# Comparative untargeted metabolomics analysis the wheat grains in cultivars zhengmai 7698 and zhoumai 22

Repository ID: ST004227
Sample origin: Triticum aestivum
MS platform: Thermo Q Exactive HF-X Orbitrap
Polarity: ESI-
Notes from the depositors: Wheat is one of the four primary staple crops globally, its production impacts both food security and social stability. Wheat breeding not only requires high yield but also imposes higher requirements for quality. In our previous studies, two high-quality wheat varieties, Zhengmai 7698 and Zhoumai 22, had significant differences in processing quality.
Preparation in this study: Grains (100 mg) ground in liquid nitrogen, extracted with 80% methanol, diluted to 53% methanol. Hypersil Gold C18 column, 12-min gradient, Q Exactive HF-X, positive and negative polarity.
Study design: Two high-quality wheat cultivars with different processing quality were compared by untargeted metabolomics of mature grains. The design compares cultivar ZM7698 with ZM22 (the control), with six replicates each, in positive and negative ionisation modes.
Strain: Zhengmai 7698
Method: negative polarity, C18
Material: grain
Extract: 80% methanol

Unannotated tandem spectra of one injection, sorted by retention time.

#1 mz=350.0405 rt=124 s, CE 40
[54.9125: 6 / 119.8510: 6 / 128.0358: 24 / 144.0460: 9 / 145.0622: 7 / 146.0955: 6 / 150.0181: 7 / 160.0083: 24 / 167.0455: 17 / 181.9907: 25 / 199.0173: 11 / 205.9091: 7 / 216.7747: 13 / 216.8001: 40 / 299.3677: 7 / 300.9769: 11 / 304.0529: 33 / 316.0556: 11 / 332.9698: 7 / 350.0405: 100]

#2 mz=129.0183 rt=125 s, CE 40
[71.0956: 31 / 85.0291: 100 / 101.0241: 61 / 129.0194: 62]

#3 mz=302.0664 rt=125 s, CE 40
[78.8984: 81 / 194.8858: 89 / 242.0818: 100]

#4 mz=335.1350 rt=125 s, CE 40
[117.0781: 40 / 158.1962: 34 / 214.2728: 60 / 300.9743: 100 / 301.0162: 69]

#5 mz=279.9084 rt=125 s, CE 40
[57.1878: 34 / 58.3620: 35 / 59.8531: 32 / 75.9201: 31 / 80.6806: 34 / 112.2199: 30 / 118.9951: 35 / 122.8939: 76 / 216.4923: 100 / 216.5334: 35 / 221.5910: 56 / 221.6128: 98]

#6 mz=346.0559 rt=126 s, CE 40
[78.9579: 100 / 96.9685: 25 / 105.9791: 5 / 125.0867: 5 / 134.0460: 23 / 211.0034: 8 / 300.9749: 8 / 301.0084: 9 / 346.0583: 58]

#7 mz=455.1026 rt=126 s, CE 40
[68.9438: 26 / 112.9855: 100 / 245.1239: 28 / 300.9912: 90]

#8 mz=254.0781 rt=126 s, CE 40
[56.8933: 30 / 57.0150: 37 / 74.0239: 85 / 99.0559: 36 / 109.0413: 36 / 134.1414: 33 / 167.0828: 42 / 179.0477: 48 / 210.0904: 100 / 254.0818: 76]

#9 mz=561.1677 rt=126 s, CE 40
[77.9832: 24 / 301.0057: 100 / 389.7286: 24 / 561.1698: 36]

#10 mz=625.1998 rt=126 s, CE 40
[77.9732: 16 / 108.0005: 14 / 216.8986: 33 / 216.9241: 100 / 300.9730: 19 / 301.0046: 27 / 380.0738: 17 / 409.3709: 16 / 439.8154: 17 / 505.1595: 17 / 591.7960: 18]

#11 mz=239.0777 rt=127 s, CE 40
[77.0713: 45 / 78.9584: 93 / 126.8939: 39 / 141.1211: 43 / 158.9259: 72 / 159.1517: 42 / 166.9105: 100]

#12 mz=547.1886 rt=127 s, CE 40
[101.0241: 35 / 151.0616: 39 / 181.8396: 40 / 246.1194: 36 / 300.9948: 100 / 367.2996: 42 / 407.4972: 35 / 495.3359: 38]

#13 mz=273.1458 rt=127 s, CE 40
[72.0650: 45 / 87.0081: 79 / 122.9627: 43 / 128.0350: 56 / 131.1196: 46 / 133.0139: 45 / 136.9855: 58 / 143.0463: 61 / 144.0501: 72 / 168.9470: 100 / 176.8992: 57 / 186.9578: 92 / 204.8966: 53]

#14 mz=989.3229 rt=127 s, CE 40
[119.8530: 34 / 140.8571: 31 / 192.8665: 32 / 286.3532: 36 / 300.9937: 100 / 397.3727: 35]

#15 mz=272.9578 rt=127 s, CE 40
[74.0856: 52 / 87.0087: 100 / 143.0468: 74 / 144.0503: 84 / 168.9465: 61 / 186.9584: 87 / 248.0254: 56 / 255.0869: 61 / 272.9612: 77]

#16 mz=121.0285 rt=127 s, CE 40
[62.3802: 6 / 71.5382: 6 / 100.7511: 6 / 121.0284: 100]

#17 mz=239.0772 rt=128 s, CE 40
[72.9926: 27 / 78.9586: 41 / 102.9565: 26 / 130.9927: 30 / 140.0327: 24 / 166.9119: 100]

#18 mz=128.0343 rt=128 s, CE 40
[104.5960: 90 / 109.6714: 100]

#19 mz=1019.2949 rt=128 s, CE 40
[300.9940: 100 / 322.6996: 13 / 709.6907: 20 / 786.2173: 16]

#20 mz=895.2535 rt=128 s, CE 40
[76.9811: 18 / 239.8398: 21 / 271.2991: 22 / 300.9773: 100 / 710.5291: 35]

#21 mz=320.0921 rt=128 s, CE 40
[52.0505: 53 / 109.0192: 47 / 128.0351: 53 / 136.8721: 47 / 230.7951: 49 / 301.0026: 100]

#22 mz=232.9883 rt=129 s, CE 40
[53.0768: 4 / 88.9262: 4 / 96.9598: 7 / 118.9933: 5 / 145.0079: 85 / 158.9393: 5 / 161.0031: 8 / 164.9280: 9 / 188.9981: 65 / 204.8871: 5 / 214.9159: 6 / 232.9880: 100]

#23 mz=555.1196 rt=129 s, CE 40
[84.8972: 27 / 87.0084: 67 / 213.0051: 99 / 300.9964: 100 / 427.3577: 31 / 525.3060: 30]

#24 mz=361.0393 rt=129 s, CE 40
[68.9481: 16 / 88.9418: 17 / 98.9451: 15 / 111.0088: 44 / 118.8821: 17 / 123.8594: 16 / 191.0040: 18 / 191.0220: 61 / 215.0199: 18 / 215.0795: 32 / 215.1139: 100 / 215.1475: 28 / 219.2452: 37 / 219.2660: 43 / 229.0558: 21 / 300.9892: 44]

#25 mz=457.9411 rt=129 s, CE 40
[65.0688: 10 / 109.9639: 10 / 117.0425: 9 / 212.9871: 24 / 216.1486: 100 / 300.9827: 20 / 323.9577: 14]

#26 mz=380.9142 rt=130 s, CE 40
[127.8771: 8 / 158.9400: 26 / 215.2066: 100 / 272.2309: 10 / 300.9968: 27 / 312.9312: 29]

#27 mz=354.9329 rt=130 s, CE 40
[155.0723: 23 / 246.2371: 26 / 250.9260: 100 / 300.9977: 77 / 354.9364: 78]

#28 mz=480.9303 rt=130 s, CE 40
[158.9388: 53 / 159.0079: 53 / 250.9281: 78 / 300.9790: 100 / 326.3539: 47 / 338.1373: 48 / 376.9206: 95 / 472.4155: 43]

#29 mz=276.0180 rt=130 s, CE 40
[130.8300: 26 / 140.0688: 30 / 186.0243: 100 / 191.0218: 58 / 248.0257: 42]

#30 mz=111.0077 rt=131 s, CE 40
[53.3251: 48 / 62.3764: 52 / 111.0083: 100]

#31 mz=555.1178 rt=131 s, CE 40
[68.9961: 13 / 72.9008: 12 / 87.0081: 27 / 135.9185: 14 / 213.0033: 54 / 217.1980: 100 / 233.2928: 13 / 300.9962: 36]

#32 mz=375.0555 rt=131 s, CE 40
[87.0086: 31 / 111.0090: 82 / 113.9113: 29 / 191.0209: 75 / 252.0449: 29 / 270.9839: 62 / 301.0026: 100]

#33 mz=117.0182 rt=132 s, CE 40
[56.8874: 62 / 62.3952: 100 / 68.9930: 57 / 115.0518: 60]

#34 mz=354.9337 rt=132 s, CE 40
[72.9899: 18 / 87.0084: 25 / 158.9392: 24 / 159.1956: 24 / 250.9260: 84 / 301.0002: 100 / 349.3191: 20 / 354.9370: 48]

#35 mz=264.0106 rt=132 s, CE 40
[128.0361: 71 / 210.1086: 58 / 216.8265: 50 / 216.8558: 100]

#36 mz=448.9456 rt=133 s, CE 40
[77.9518: 7 / 87.0076: 40 / 111.0088: 30 / 121.0296: 8 / 127.0013: 9 / 148.9839: 22 / 166.9466: 14 / 191.0214: 15 / 206.9407: 11 / 218.9903: 12 / 230.9879: 18 / 234.9857: 15 / 240.9702: 50 / 252.9480: 18 / 300.9831: 49 / 315.0120: 13 / 344.9825: 100 / 429.0970: 10 / 430.9390: 10]

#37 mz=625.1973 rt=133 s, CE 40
[133.0008: 10 / 209.1213: 11 / 214.9297: 47 / 214.9560: 100 / 247.0885: 12 / 272.9288: 12 / 300.9795: 37 / 301.0157: 15]

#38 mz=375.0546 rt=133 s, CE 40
[111.0085: 34 / 159.0302: 19 / 191.0210: 45 / 191.8146: 13 / 215.9141: 34 / 215.9396: 100 / 264.7786: 16 / 270.9847: 41 / 271.0764: 15 / 300.9701: 27 / 301.0078: 31 / 308.7275: 15]

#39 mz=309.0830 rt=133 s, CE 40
[59.0130: 38 / 69.8772: 21 / 80.9651: 29 / 146.0832: 100 / 217.1230: 32 / 300.9687: 80 / 301.0123: 78 / 309.0818: 40]

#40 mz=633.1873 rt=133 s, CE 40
[62.4040: 13 / 210.5804: 8 / 215.3788: 100 / 300.9745: 17 / 473.9959: 8]

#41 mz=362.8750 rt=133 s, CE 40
[56.0381: 7 / 189.8500: 8 / 214.2265: 100 / 214.2523: 23 / 248.2491: 8 / 276.1158: 9 / 295.1075: 17 / 300.9958: 33 / 333.8114: 8]

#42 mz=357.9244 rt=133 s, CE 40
[114.0705: 14 / 128.0350: 17 / 137.1574: 14 / 161.9640: 15 / 183.9939: 15 / 289.2219: 13 / 300.9904: 100]

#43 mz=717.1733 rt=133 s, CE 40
[90.0363: 16 / 108.0730: 13 / 212.2539: 15 / 232.8452: 19 / 300.9917: 100 / 397.2151: 19]

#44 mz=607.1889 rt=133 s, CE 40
[97.8807: 42 / 128.1341: 43 / 167.7966: 42 / 204.2443: 41 / 218.1347: 43 / 300.9614: 46 / 300.9950: 100 / 365.8272: 48]

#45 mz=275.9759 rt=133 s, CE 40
[79.9606: 31 / 103.9200: 73 / 133.0330: 36 / 143.9718: 40 / 186.0238: 100 / 191.0221: 58 / 248.0264: 40 / 260.0900: 38]

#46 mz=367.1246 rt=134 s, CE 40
[85.0285: 9 / 112.8842: 10 / 215.7644: 100 / 300.9683: 13 / 301.0026: 32 / 348.9044: 13]

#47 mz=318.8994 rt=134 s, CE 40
[50.2583: 11 / 53.8114: 11 / 58.3939: 13 / 60.6194: 12 / 62.3462: 11 / 76.4238: 13 / 85.6419: 12 / 113.6985: 12 / 162.8926: 100 / 202.1021: 13 / 202.6740: 12 / 215.7346: 40 / 215.7720: 24 / 221.6100: 30 / 221.6317: 25]

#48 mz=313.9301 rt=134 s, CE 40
[75.9185: 17 / 93.0802: 18 / 204.8013: 17 / 215.7939: 17 / 215.8241: 100 / 215.8596: 41 / 219.2419: 32 / 219.2622: 40 / 300.9944: 38 / 307.0865: 17]

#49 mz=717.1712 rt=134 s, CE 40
[88.0078: 35 / 152.8706: 27 / 300.9974: 100 / 313.3700: 27]

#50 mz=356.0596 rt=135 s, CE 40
[63.9255: 35 / 97.8840: 31 / 111.0084: 54 / 169.9250: 42 / 183.1339: 33 / 191.0210: 64 / 215.1641: 84 / 215.1696: 100 / 215.2040: 67 / 215.2425: 36 / 296.2615: 36 / 300.9784: 39]

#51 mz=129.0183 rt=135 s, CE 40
[55.7911: 53 / 62.3910: 100 / 72.0604: 61 / 73.8299: 57 / 92.3652: 56 / 101.2682: 49 / 105.4945: 49 / 127.4032: 53]

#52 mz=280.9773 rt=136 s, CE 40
[86.9688: 15 / 87.0075: 100 / 97.0267: 3 / 108.9910: 6 / 126.9893: 15 / 127.0017: 51 / 132.9146: 4 / 148.9818: 17 / 151.0004: 17 / 152.9806: 4 / 169.0119: 12 / 170.9917: 4 / 176.9038: 24 / 176.9774: 52 / 190.9937: 12 / 192.9748: 5 / 194.9902: 18 / 209.0073: 6 / 213.0013: 60 / 218.9913: 6 / 220.9682: 10 / 234.9832: 22]

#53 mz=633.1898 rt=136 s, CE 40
[72.0710: 29 / 190.1152: 32 / 199.2329: 30 / 300.9880: 100 / 399.9628: 32 / 531.2664: 30]

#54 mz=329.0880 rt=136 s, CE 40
[59.0131: 67 / 71.0133: 68 / 75.0480: 29 / 85.0289: 35 / 87.0080: 46 / 89.0241: 58 / 101.0244: 41 / 111.0089: 100 / 113.0243: 33 / 123.0450: 31 / 149.0250: 42 / 167.0352: 50 / 191.0213: 96 / 301.0044: 75]

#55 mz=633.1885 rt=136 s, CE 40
[105.9208: 28 / 186.9290: 27 / 300.9749: 100 / 615.7987: 31]

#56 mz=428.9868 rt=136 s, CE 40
[111.0085: 10 / 161.0466: 9 / 170.9899: 9 / 214.9291: 16 / 214.9539: 100 / 232.9911: 15 / 300.9808: 26 / 338.9935: 16 / 372.3291: 10 / 410.9829: 23]

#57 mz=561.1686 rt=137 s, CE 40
[62.9974: 36 / 84.9496: 35 / 108.9155: 30 / 117.8377: 30 / 130.8811: 33 / 219.2350: 45 / 219.2551: 81 / 219.2767: 69 / 246.0278: 35 / 301.0007: 100]

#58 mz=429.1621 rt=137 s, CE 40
[68.9973: 11 / 113.0248: 12 / 161.0465: 11 / 213.9666: 93 / 213.9929: 100 / 232.9906: 27 / 272.2631: 13 / 301.0028: 51 / 398.9100: 14 / 410.9819: 25 / 429.1672: 25]

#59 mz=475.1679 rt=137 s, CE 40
[203.1296: 8 / 214.1178: 27 / 214.1438: 100 / 300.0248: 10 / 300.9689: 15 / 301.0097: 22 / 352.1697: 9 / 357.3828: 9 / 423.2489: 7]

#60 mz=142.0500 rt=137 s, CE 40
[52.1616: 93 / 59.7771: 97 / 62.3632: 100 / 67.6666: 91 / 82.6270: 84 / 98.9460: 78 / 106.5817: 80]

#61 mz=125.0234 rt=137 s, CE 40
[52.3235: 42 / 62.4519: 100 / 63.6913: 40 / 68.7296: 41 / 73.3515: 39 / 89.7187: 39]

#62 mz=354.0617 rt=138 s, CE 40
[53.0406: 10 / 80.9645: 24 / 128.0341: 12 / 143.0465: 23 / 194.1082: 12 / 217.1411: 83 / 217.1661: 14 / 253.2886: 11 / 300.9729: 12 / 336.0556: 13 / 354.0613: 100]

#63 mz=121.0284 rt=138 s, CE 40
[66.3460: 6 / 74.8147: 7 / 99.2359: 8 / 121.0285: 100]
